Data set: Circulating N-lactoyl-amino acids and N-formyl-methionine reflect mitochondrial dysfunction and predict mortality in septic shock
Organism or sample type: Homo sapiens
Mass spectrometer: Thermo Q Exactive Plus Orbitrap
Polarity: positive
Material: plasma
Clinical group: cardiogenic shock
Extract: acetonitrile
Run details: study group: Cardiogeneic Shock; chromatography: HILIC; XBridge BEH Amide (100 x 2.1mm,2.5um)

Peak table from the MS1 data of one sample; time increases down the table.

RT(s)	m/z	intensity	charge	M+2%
236	125.071	1.9e5	-	-
236	212.082	1.6e5	-	-
236	571.248	1.1e5	-	-
236	210.089	1.1e5	-	-
236	138.907	1.1e5	-	-
236	168.066	1.1e5	-	-
236	230.186	1.0e5	-	-
236	356.134	9.8e4	-	-
236	186.113	8.6e4	-	-
236	88.022	8.2e4	-	-
236	716.025	7.6e4	-	-
236	343.006	7.4e4	-	-
236	718.023	7.0e4	-	-
236	292.166	6.0e4	-	-
236	444.152	5.6e4	-	-
236	720.019	5.1e4	-	-
236	158.060	4.9e4	-	-
236	178.036	4.5e4	-	-
236	208.118	4.5e4	-	-
236	138.066	4.3e4	-	-
236	291.070	4.2e4	-	-
236	313.101	4.2e4	-	-
237	285.085	9.4e5	1	-
237	194.116	5.7e5	-	-
237	321.156	2.9e5	-	-
237	224.074	1.0e5	-	-
237	301.059	8.6e4	-	-
237	443.144	4.7e4	-	-
237	139.988	4.3e4	-	-
238	501.263	2.0e5	-	-
238	238.071	8.6e4	-	-
238	568.348	6.6e4	-	-
238	425.142	5.7e4	-	-
238	161.096	4.6e4	-	-
238	300.181	4.4e4	-	-
238	307.067	4.3e4	-	-
239	73.076	2.0e5	-	-
239	183.069	8.9e4	-	-
239	227.053	7.5e4	-	-
239	505.294	6.8e4	-	-
239	474.321	4.6e4	-	-
241	599.223	4.6e5	1	-
241	251.128	2.5e5	-	-
241	534.197	1.7e5	-	-
241	579.944	1.5e5	-	-
241	209.117	1.3e5	-	-
241	269.138	1.1e5	-	-
241	311.146	5.3e4	-	-
241	621.205	5.0e4	-	-
241	160.133	4.3e4	-	-
242	199.001	5.8e5	1	-
242	244.154	4.4e5	-	-
242	476.337	3.8e5	1	-
242	265.035	3.0e5	-	-
242	104.992	2.3e5	-	-
242	252.196	1.4e5	2	-
242	601.925	1.4e5	-	-
242	409.149	1.3e5	-	-
242	218.092	7.9e4	-	-
242	445.171	7.5e4	-	-
242	489.134	7.4e4	-	-
243	157.076	4.5e5	-	-
243	475.133	3.9e5	1	-
243	196.108	3.6e5	-	-
243	462.197	3.1e5	1	-
243	175.086	2.7e5	-	-
243	701.204	2.5e5	1	-
243	115.054	2.2e5	-	-
243	679.222	2.1e5	-	-
243	517.331	1.8e5	-	-
243	341.066	1.7e5	-	-
243	784.034	1.5e5	-	-
243	649.260	1.4e5	-	-
243	219.076	1.3e5	-	-
243	453.151	1.1e5	-	-
243	499.247	1.1e5	-	-
243	380.256	1.1e5	-	-
243	117.114	1.1e5	-	-
243	157.975	1.0e5	-	-
243	495.030	9.9e4	-	-
243	395.196	7.6e4	-	-
243	89.071	7.2e4	-	-
243	536.251	7.0e4	-	-
243	487.088	6.9e4	-	-
243	541.330	5.9e4	-	-
243	264.123	5.5e4	-	-
243	145.076	5.1e4	-	-
243	360.129	4.3e4	-	-
244	130.065	8.6e5	-	-
244	206.095	7.8e5	-	-
244	565.262	7.4e5	1	-
244	91.054	7.0e5	1	-
244	431.169	6.3e5	1	-
244	170.060	5.9e5	1	-
244	101.017	5.8e5	-	-
244	747.369	4.3e5	-	-
244	117.057	3.7e5	-	-
244	467.152	2.7e5	1	-
244	189.068	2.3e5	-	-
244	477.213	1.9e5	-	-
